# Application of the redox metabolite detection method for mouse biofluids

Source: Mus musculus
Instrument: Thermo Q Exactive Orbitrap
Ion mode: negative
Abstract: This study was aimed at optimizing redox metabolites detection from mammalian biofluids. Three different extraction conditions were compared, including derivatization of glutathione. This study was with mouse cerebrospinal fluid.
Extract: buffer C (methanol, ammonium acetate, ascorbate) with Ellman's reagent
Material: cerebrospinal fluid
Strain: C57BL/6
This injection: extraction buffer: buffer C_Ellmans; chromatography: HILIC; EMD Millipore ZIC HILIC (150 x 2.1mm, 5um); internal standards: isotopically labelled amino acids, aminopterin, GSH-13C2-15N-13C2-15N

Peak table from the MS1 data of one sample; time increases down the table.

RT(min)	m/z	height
1.91	243.011	4.1e4
1.91	313.165	3.9e4
1.93	229.993	8.5e4
1.94	265.029	2.1e5
1.94	223.028	2.0e5
1.94	236.484	1.8e5
1.94	151.981	1.3e5
1.94	209.987	1.2e5
1.94	277.181	1.1e5
1.94	185.969	1.1e5
1.94	258.006	9.2e4
1.94	239.202	8.4e4
1.94	92.557	7.9e4
1.94	135.986	7.6e4
1.94	92.555	7.3e4
1.94	120.999	7.2e4
1.94	395.166	6.5e4
1.94	327.180	5.8e4
1.94	864.962	5.8e4
1.94	334.982	5.4e4
1.94	294.180	5.4e4
1.94	236.096	5.0e4
1.94	244.997	5.0e4
1.94	417.951	4.8e4
1.94	165.997	4.5e4
1.94	149.097	4.5e4
1.94	395.018	4.5e4
1.94	229.986	4.4e4
1.94	270.252	3.9e4
1.94	349.963	3.9e4
1.94	374.045	3.8e4
1.96	381.949	4.5e4
1.96	274.001	4.2e5
1.96	317.990	3.9e5
1.96	239.060	2.7e5
1.96	229.001	1.8e5
1.96	251.013	1.2e5
1.96	241.072	1.2e5
1.96	167.005	1.2e5
1.96	228.022	1.1e5
1.96	122.991	1.1e5
1.96	292.999	1.0e5
1.96	456.940	1.0e5
1.96	123.999	9.8e4
1.96	110.991	8.6e4
1.96	337.013	7.3e4
1.96	308.990	6.5e4
1.96	409.018	6.1e4
1.96	145.051	5.2e4
1.96	269.212	4.9e4
1.96	583.931	4.8e4
1.96	244.017	4.6e4
1.96	240.059	4.3e4
1.96	334.001	4.2e4
1.96	395.996	3.9e4
1.96	277.975	3.8e4
1.96	269.139	3.8e4
1.96	288.016	3.7e4
1.96	256.997	3.7e4
1.98	349.977	5.7e5
1.98	352.981	2.1e5
1.98	492.963	1.4e5
1.98	503.974	1.1e5
1.98	334.971	7.8e4
1.98	379.966	5.5e4
1.99	456.973	8.1e5
1.99	350.985	2.5e5
1.99	332.975	2.4e5
1.99	416.948	2.4e5
1.99	193.008	1.6e5
1.99	377.009	1.1e5
1.99	471.977	1.1e5
1.99	396.961	1.1e5
1.99	365.015	9.7e4
1.99	306.998	7.9e4
1.99	252.481	7.9e4
1.99	363.048	5.8e4
1.99	394.025	5.6e4
1.99	107.036	5.4e4
1.99	145.123	5.1e4
1.99	515.990	5.0e4
1.99	170.995	4.7e4
1.99	239.129	4.3e4
1.99	251.096	4.1e4
1.99	227.165	4.0e4
1.99	298.047	3.7e4
2.01	551.955	9.1e4
2.01	619.977	3.9e4
2.01	442.921	3.6e4
2.01	163.062	1.3e5
2.01	251.483	1.3e5
2.01	220.147	4.9e4
2.01	134.047	4.6e4
2.01	407.002	4.2e4
2.01	119.050	3.9e4
2.01	170.028	3.8e4
2.01	102.056	3.8e4
2.01	207.139	3.7e4
2.03	639.901	7.4e4
2.04	116.960	4.5e4
